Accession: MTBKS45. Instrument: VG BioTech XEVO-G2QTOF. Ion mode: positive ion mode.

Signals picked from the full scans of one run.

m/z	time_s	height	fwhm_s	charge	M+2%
135.946	25	8.5e2	13	-	-
113.965	30	1.1e3	13	-	-
186.957	32	9.7e2	11	-	-
129.139	42	1.2e3	3	-	-
146.166	42	4.8e3	3	-	-
556.853	42	8.6e2	0	-	-
102.035	43	1.0e3	4	-	-
148.977	43	9.5e2	4	-	-
399.907	43	1.2e3	3	-	-
167.013	43	1.0e3	4	-	-
102.971	43	1.0e3	4	-	-
132.999	43	2.8e3	4	-	-
129.021	44	2.4e3	4	-	-
255.944	44	1.5e3	4	-	-
313.922	44	1.3e3	3	-	-
428.902	44	1.3e3	2	-	-
125.987	44	2.1e4	4	-	-
241.966	44	1.1e3	4	-	-
670.843	44	8.4e2	2	1	87
216.951	44	1.2e4	4	1	-
151.036	44	6.7e3	4	-	-
458.856	44	6.7e3	3	-	-
328.898	44	6.7e3	4	1	23
239.968	44	5.7e3	4	-	-
556.859	44	2.6e3	3	1	-
474.834	44	2.3e3	3	-	-
314.919	44	1.4e3	3	1	-
284.926	44	1.0e3	3	-	-
268.948	44	9.4e2	1	-	-
202.972	44	4.1e3	4	-	-
130.018	44	2.5e3	4	-	-
426.901	44	2.4e3	4	-	-
143.997	44	1.7e3	4	-	-
573.839	44	1.3e3	3	-	-
153.034	44	1.3e3	4	-	-
540.883	44	8.7e2	2	-	-
198.940	44	2.5e4	4	1	20
128.020	44	1.3e4	4	-	-
84.960	44	9.8e3	4	-	-
223.990	44	9.5e3	4	-	-
442.878	44	6.5e3	4	1	38
224.991	44	3.3e3	3	-	-
183.964	44	2.2e3	3	-	-
414.883	44	1.8e3	4	1	36
126.990	44	1.1e3	3	-	-
200.974	44	1.2e4	4	-	-
201.975	44	3.8e3	4	-	-
114.988	44	3.8e3	4	-	-
588.814	44	2.3e3	3	-	-
86.993	44	2.2e3	4	-	-
459.857	44	1.6e3	3	-	-
156.015	44	1.4e3	4	-	-
182.963	44	6.6e3	3	-	-
344.876	44	5.1e3	3	-	-
130.966	44	3.6e3	4	-	-
572.837	44	3.6e3	3	-	-
225.988	44	3.1e3	4	1	-
218.950	44	2.1e3	4	-	-
574.836	44	1.6e3	3	-	-
460.855	44	1.4e3	3	-	-
105.004	44	1.1e3	4	-	-
110.009	44	4.1e4	4	-	-
214.918	44	2.3e4	4	1	4
232.929	44	2.5e3	4	-	-
558.858	44	1.5e3	3	1	29
400.905	44	1.5e3	3	-	-
240.969	44	1.3e3	3	-	-
427.903	44	1.2e3	4	-	-
111.011	45	7.9e3	4	-	-
112.007	45	7.3e3	4	1	-
312.921	45	3.2e3	4	-	-
184.961	45	2.5e3	3	1	-
398.906	45	2.3e3	3	-	-
218.911	45	1.3e3	3	-	-
218.985	45	1.0e3	4	-	-
686.816	45	1.0e3	3	-	-
702.795	45	8.4e2	3	1	-
68.982	45	8.3e2	1	-	-
81.521	45	1.8e3	3	-	-
152.037	45	1.4e3	4	-	-
416.882	45	8.5e2	1	-	-
131.130	45	1.2e4	2	1	-
114.103	46	5.2e3	2	1	-
132.127	46	8.3e2	1	-	-
450.824	47	1.1e3	1	-	-
534.788	47	1.0e3	1	-	-
336.845	47	8.4e3	2	1	23
320.867	47	8.0e3	1	1	38
236.906	47	1.8e3	1	-	-
550.765	47	1.3e3	1	-	-
488.789	47	2.2e3	2	-	-
404.830	47	1.0e3	1	-	-
572.756	47	1.1e3	1	-	-
488.794	47	1.5e3	1	-	-
504.767	47	1.3e3	1	-	-
490.791	48	8.6e2	2	-	-
420.808	48	1.2e3	2	-	-
207.890	48	8.7e2	2	-	-
504.762	48	9.9e2	1	-	-
290.848	48	2.6e4	2	1	31
